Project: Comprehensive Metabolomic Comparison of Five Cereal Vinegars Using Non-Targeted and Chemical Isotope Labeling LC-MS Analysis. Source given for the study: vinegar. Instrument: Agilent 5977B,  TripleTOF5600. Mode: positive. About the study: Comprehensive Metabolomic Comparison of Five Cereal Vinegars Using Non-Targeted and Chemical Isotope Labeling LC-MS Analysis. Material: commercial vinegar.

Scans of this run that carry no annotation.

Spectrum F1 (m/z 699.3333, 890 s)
strong (>30%): 245.1130 699.3398
medium (5-30%): 70.0666 158.1001 185.1053 342.1388 342.1537 358.2001 455.2268 455.2491 552.3001 653.2540
weak (<5%): 86.0944 156.0741 168.0851 170.0973 198.1296 212.0939 213.0919 314.1756 342.1212 360.1936 361.2014 455.2026

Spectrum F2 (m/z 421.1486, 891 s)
strong (>30%): 179.0690 225.0748
medium (5-30%): 83.0513 91.0496 134.0964 135.0427 136.0507 137.0570 151.0322 151.0471 151.0779 165.0508 197.0843 292.1719
weak (<5%): 103.0490 167.0804 280.1830

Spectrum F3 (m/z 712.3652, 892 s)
strong (>30%): 226.1194 341.1813 712.3658
medium (5-30%): 70.0684 120.0835 198.1144 244.1389 368.2109 373.1920 383.1734 486.2522 486.2856 488.2380 597.2698 597.3061 676.1975
weak (<5%): 101.0723 115.0859 217.1375 227.0981 245.1462 246.1304 263.1465 354.1765 372.2003 373.1710 548.2411

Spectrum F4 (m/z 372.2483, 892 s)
strong (>30%): 73.0487 251.9640 266.9983 267.9986 356.0782
medium (5-30%): 72.0867 133.0142 148.0687 150.0441 152.0317 169.0813 206.0255 211.0890 222.9307 223.9328 231.1660 239.0777 248.9898 249.9842 250.9531 250.9711 266.0296 268.9910 281.0452 282.0533 299.0737 300.0655 356.0533

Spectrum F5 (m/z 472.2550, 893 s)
strong (>30%): 158.0985 185.1035 341.1610 472.2503
medium (5-30%): 70.0668 86.0987 125.0366 139.0566 143.0749 156.0823 168.0815 196.0640 196.0784 212.1195 263.0914 270.1403 281.1164 298.1475 312.1389 313.1707 454.2034
weak (<5%): 130.0666 157.0871 170.0589 183.0907 184.0697 184.1118 438.2030

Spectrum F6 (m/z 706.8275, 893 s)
strong (>30%): 263.1389 360.1894
medium (5-30%): 70.0683 217.1342 240.0988 314.1860 342.1744 361.2046 411.2090 446.2448 557.2706 574.3119 582.2600 616.2932 685.3314 686.2867 702.3400
weak (<5%): 195.1137 223.0783 338.1337 383.1816 411.1820 429.2176 442.1944 554.2402 557.2378 703.3398 703.3632

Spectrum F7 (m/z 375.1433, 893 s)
strong (>30%): 119.0951 127.0553 128.0602 147.0852 155.0874 175.0822 193.0976 197.1349 213.0962 237.0963 241.1598 268.9947 269.1422 269.1614 358.2532 375.1418
medium (5-30%): 73.0445 145.0653 181.1036 283.1009 357.1228

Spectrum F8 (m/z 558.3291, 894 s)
strong (>30%): 183.1091 263.1348 296.1979
medium (5-30%): 70.0684 235.1424 376.2299
weak (<5%): 120.0781 136.0695 282.0784

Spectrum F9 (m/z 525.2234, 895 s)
strong (>30%): 409.1114 525.2309
medium (5-30%): 137.0602 334.0970 411.1378 507.2197

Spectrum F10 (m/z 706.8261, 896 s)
strong (>30%): 263.1323 360.1908
medium (5-30%): 209.0944 217.1302 314.1786 337.1511 342.1803 557.2562 703.3652 706.8194
weak (<5%): 70.0682 98.0629 126.0559 181.0979 212.1038 245.1362 314.1382 587.2631 703.3184

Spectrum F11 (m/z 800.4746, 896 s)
strong (>30%): 73.0674 147.1028 791.9297 791.9584
medium (5-30%): 203.1250 223.1237 432.2603 554.1357 576.2482 576.2702 589.3186 606.1664 745.9248 791.9842

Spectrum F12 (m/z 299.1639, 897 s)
strong (>30%): 140.0682 150.0562 250.9851 267.0096 283.0539
medium (5-30%): 69.0718 70.0657 73.0459 167.0685 167.0784 169.0974 192.9998 248.9836 267.0277 281.2077
weak (<5%): 56.9692 107.0481 121.0675

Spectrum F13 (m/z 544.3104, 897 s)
strong (>30%): 169.0968 263.1443 544.3109
medium (5-30%): 70.0699 141.0948 282.1696 282.1867 326.1659 335.1675 336.1611 379.2261 464.1068
weak (<5%): 70.0628 376.2131

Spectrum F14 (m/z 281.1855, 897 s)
strong (>30%): 156.1362 281.1884
medium (5-30%): 70.0667 86.0940 100.0787 150.0234 151.0227 207.0680 222.0845 248.9903 253.1911
weak (<5%): 77.0377 79.0575 97.0662 112.0724 124.1160 135.0852 148.9114 161.0496 190.9912 191.0048 207.0315 248.9680 265.0293

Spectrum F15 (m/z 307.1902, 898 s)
strong (>30%): 230.0957 244.1107 290.1244
medium (5-30%): 130.0694 143.0670 146.0616 156.0789 162.0888 167.0690 202.0697 202.0858 204.0887 217.0910 218.0924 219.1126 230.1153 234.1224 242.0998 243.0981 247.1627 249.1424 261.0912 272.1061
weak (<5%): 128.0482 128.0706 147.1112 167.0824 168.0787

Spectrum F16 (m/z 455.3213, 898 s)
strong (>30%): 211.1398 227.1810 245.1922 342.2409 455.3163
medium (5-30%): 70.0683 86.0967 183.1579 199.1823 213.0960 245.1726 247.1410 309.1181 324.2166 324.2336

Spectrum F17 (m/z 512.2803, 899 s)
strong (>30%): 197.1335 263.1329 355.1629 360.1910 360.2085
medium (5-30%): 56.0510 70.0708 84.0485 169.1295 244.1250 310.2106

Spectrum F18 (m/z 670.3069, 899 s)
strong (>30%): 315.1541 462.2150 462.2316
medium (5-30%): 120.0826 181.1038 217.1279 218.1039 245.1381 269.1495 297.1072 462.2011
weak (<5%): 70.0671 245.1204 411.2018

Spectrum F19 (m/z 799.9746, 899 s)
strong (>30%): 791.4581
medium (5-30%): 73.0642 131.0736 147.0986 147.1085 335.1678 555.2923 555.3225 576.2578 667.3326 683.3834 745.4385 754.3077 775.3931 775.4717 782.3546 791.9487 791.9980
weak (<5%): 70.0704 73.0707 149.0810 203.1258 203.1398 223.1150 463.2573 576.2950 685.3900

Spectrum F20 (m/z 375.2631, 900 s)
strong (>30%): 253.0862 285.1143 327.1229
medium (5-30%): 81.0716 115.0517 137.0623 145.1034 147.0787 153.0707 158.1086 168.9957 181.0605 182.0719 183.1109 194.1048 203.0690 207.0833 210.0672 211.0624 223.1395 225.1284 238.0468 238.0701 241.1531 267.1034 270.0871 285.1006 286.1818

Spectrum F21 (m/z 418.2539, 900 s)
strong (>30%): 132.0619 231.1323
medium (5-30%): 86.0579 86.0658 130.0876 136.1147 144.0954 160.1345 201.0065 219.0852 275.1364 321.1404 329.1473
weak (<5%): 72.0830 160.1452

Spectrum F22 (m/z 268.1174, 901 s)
strong (>30%): 166.0497 222.1092
medium (5-30%): 82.0667 91.0568 94.0662 124.0383 126.0479 137.0218 138.0567 154.0491 180.0618 180.0732 222.1277
weak (<5%): 55.0560 56.9698 69.0721 78.0338 80.0526 93.0626 96.0837 106.0249 110.0602 119.0550 120.0387 126.0583 134.0637 162.0557 212.0550

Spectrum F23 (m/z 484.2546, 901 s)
strong (>30%): 144.0796 171.0901 256.1078 369.1906 484.2542
medium (5-30%): 86.0965 116.0687 154.0582 154.0687 170.0503 182.0592 199.0884 239.0858 341.2064 376.1642
weak (<5%): 70.0676 127.0546 128.0667 130.0612 143.0732 154.0476 183.0861 211.0811 228.1052 229.1658 341.1954 466.1814

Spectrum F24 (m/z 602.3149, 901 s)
strong (>30%): 70.0665 225.1288 227.1047 229.1581 263.1331 340.1752 340.1924 602.3126
medium (5-30%): 86.0979 183.1542 199.1133 213.1312 228.1063 312.2026 360.1897 376.2285 485.2073 584.3109
weak (<5%): 183.1396 211.1486 261.1198

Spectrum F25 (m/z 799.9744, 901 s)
strong (>30%): 791.4565
medium (5-30%): 73.0665 131.0779 147.0986 147.1049 335.1716 480.2755 555.2740 555.2857 576.2700 593.3183 611.3545 635.3431 775.4202 791.5014 791.9655
weak (<5%): 223.1080 295.1744 335.1491 367.2426 576.2312 576.2928 611.2969 667.3478

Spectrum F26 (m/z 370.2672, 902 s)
strong (>30%): 70.0698 144.0986
medium (5-30%): 86.0943 116.0716 154.0799 160.1355 182.0824 182.0997 210.9610 213.1044 267.1692 352.1503
weak (<5%): 100.0426 199.1790

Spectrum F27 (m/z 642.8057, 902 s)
strong (>30%): 217.1272 240.0936 264.1353 327.1328 360.1776 360.1963 360.2097 361.2135
medium (5-30%): 73.0671 153.0646 181.0941 352.1397 426.2268 540.2295

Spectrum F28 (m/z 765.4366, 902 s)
strong (>30%): 390.1989 391.2065 765.4292
medium (5-30%): 381.2475 391.1871
weak (<5%): 86.0998 211.1353 390.1727

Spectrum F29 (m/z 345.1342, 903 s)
strong (>30%): 225.0896 253.0847 267.0997 285.1096 327.1229
medium (5-30%): 137.0586 153.0676 154.0808 161.0574 165.0697 181.0620 182.0767 188.0448 193.0664 197.0961 199.0769 203.0691 209.0577 210.0667 221.0573 224.0833 227.0707 238.0618 239.0982 270.0905 273.1729 277.0719 309.1170

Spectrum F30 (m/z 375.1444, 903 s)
strong (>30%): 253.0795 285.1121 327.1220
medium (5-30%): 137.0622 161.0596 164.0706 165.0645 181.0634 191.0637 193.0654 194.0659 197.0990 203.0692 207.0767 210.0646 221.0595 224.0858 225.0949 238.0664 239.0622 252.0836 267.1025 270.0806 295.0903 297.1086 309.1073 345.1457 357.1084

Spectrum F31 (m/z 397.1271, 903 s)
strong (>30%): 397.1290
medium (5-30%): 261.0863 362.2505 367.1312 379.2843
weak (<5%): 344.2575

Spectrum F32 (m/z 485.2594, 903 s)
strong (>30%): 171.0925 257.0988 370.1942
medium (5-30%): 86.0977 116.0673 160.1356 172.0861 172.0987 183.0591 189.0873 241.1539 274.1701 325.0923 413.0826
weak (<5%): 209.0862

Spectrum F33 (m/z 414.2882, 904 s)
strong (>30%): 70.0673 71.0680 86.0966 160.1290 181.0932 183.1502 210.0660 239.1016 267.1562 355.1728 396.2571 414.2825
medium (5-30%): 87.1018 166.0620 239.0765

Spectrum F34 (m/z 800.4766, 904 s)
strong (>30%): 576.2538 791.9644
medium (5-30%): 147.1010 245.1315 314.1790 354.1695 360.2000 538.3092 540.2437 555.2968 566.2903 566.3179 653.3217
weak (<5%): 73.0644 131.0724 148.1039 203.1244 214.1375 295.1760 335.1615 390.1969 411.2161 587.3754 709.8770 782.3643 782.3920 791.9229

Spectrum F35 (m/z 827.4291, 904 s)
strong (>30%): 827.4318
medium (5-30%): 226.1142 229.1594 355.1715 485.2208 584.3216
weak (<5%): 227.0936 245.1260 473.2555

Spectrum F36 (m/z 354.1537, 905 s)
strong (>30%): 336.1444 354.1502
medium (5-30%): 138.0910 165.0705 167.1195 213.0897 225.0597 264.0938 308.1572
weak (<5%): 277.2189

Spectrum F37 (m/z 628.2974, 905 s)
strong (>30%): 176.0965 273.1430 420.2120
medium (5-30%): 70.0666 120.0789 158.0828 173.1106 209.1057 245.1227 302.1407 390.1914 402.1886 441.2050 610.2903
weak (<5%): 164.0720 181.0911 217.1175 255.1371

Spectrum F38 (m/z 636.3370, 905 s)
strong (>30%): 279.1342 636.3317
medium (5-30%): 183.1520 217.1339 245.1311 358.2094 392.2255
weak (<5%): 70.0666 70.0759 84.0437 86.0960 86.1036 120.0829 136.0735 208.1059 211.1402 227.1149 263.1073 360.1894 426.1333 428.1721 489.2441 508.2227 618.3367

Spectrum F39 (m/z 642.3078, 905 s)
strong (>30%): 217.1414 263.1407 360.1883 540.2523 642.3041
medium (5-30%): 70.0679 120.0795 181.0996 209.0817 275.0941 314.1366 360.2032 385.1828 465.2019
weak (<5%): 240.0923

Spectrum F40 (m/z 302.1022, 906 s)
strong (>30%): 91.0563 115.0537 117.0682 173.0550
medium (5-30%): 110.0619 145.0670 182.0953 196.0769 217.0511 256.0743 256.0903
weak (<5%): 69.0729 70.0663 174.0757 284.0989

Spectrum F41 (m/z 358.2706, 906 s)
strong (>30%): 86.0981 199.1744 287.1625 312.1438 341.1032
medium (5-30%): 72.0872 130.0908 140.0415 167.1414 215.1342 227.1682 314.1129
weak (<5%): 67.0563

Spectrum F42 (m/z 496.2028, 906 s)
strong (>30%): 70.0677 144.1035 271.0376 445.1982 478.2562 478.2809
medium (5-30%): 209.0844 244.1108 388.1286 465.1731

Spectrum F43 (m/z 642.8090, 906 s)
strong (>30%): 209.0878 217.1310 263.1346 264.1476 360.1959
medium (5-30%): 70.0673 263.1566 361.1865 425.2177 541.2662 552.0079
weak (<5%): 181.0959

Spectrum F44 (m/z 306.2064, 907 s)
strong (>30%): 288.2011 306.2094
medium (5-30%): 130.0676 131.0731 134.0675 171.1408 172.1171 206.1155 218.1095 220.0877 232.1302 247.0387 260.1899 288.1823
weak (<5%): 132.0789 134.0925 137.0522 144.0749 146.0901 171.0999 199.1458 221.0481

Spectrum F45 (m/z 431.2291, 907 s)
strong (>30%): 158.0951
medium (5-30%): 70.0689 124.0813 144.0825 168.0813 185.1041 196.0729 257.1099 413.2032
weak (<5%): 86.0997 171.0962

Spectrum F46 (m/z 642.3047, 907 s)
strong (>30%): 263.1390 360.1908
medium (5-30%): 70.0671 151.0770 181.0967 209.0856 209.0999 213.1214 245.1245 360.2348 407.1880 425.1994 477.2366 495.2194 522.2467
weak (<5%): 216.0842 314.1578 332.1610 425.2306 605.3217

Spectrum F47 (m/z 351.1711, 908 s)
strong (>30%): 105.0732 121.0651 132.0773 178.0844 278.1403 333.1688
medium (5-30%): 93.0670 121.0970 130.0618 157.0942 171.1073 199.1499 204.0652 211.1340 262.1125 279.1396 279.1749 305.1582

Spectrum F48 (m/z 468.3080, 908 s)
strong (>30%): 110.0696 156.0733 319.0633 450.2216
medium (5-30%): 86.0958 151.0753 165.0751 207.0974 247.1331 307.1163 432.2848 450.3030

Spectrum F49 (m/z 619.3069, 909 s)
strong (>30%): 159.1129 415.2152 433.2030
medium (5-30%): 86.0994 187.0985 187.1059 187.1120 211.1146 263.1348 273.2119 273.2282 394.1908 395.1665 433.1729 433.2228
weak (<5%): 160.1389

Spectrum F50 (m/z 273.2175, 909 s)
strong (>30%): 86.0980 160.1335
medium (5-30%): 69.0720 200.1053 256.1686
weak (<5%): 56.0527 57.0614 58.0684 128.0624 143.0845 155.0859 172.1081 188.1106 199.1836 238.1589

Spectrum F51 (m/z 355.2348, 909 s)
strong (>30%): 86.0978 197.1283 267.0032
medium (5-30%): 73.0464 81.0371 117.0660 141.0674 147.1145 158.0970 165.0641 182.0571 183.0869 225.1318 338.2175
weak (<5%): 79.0567 84.0407
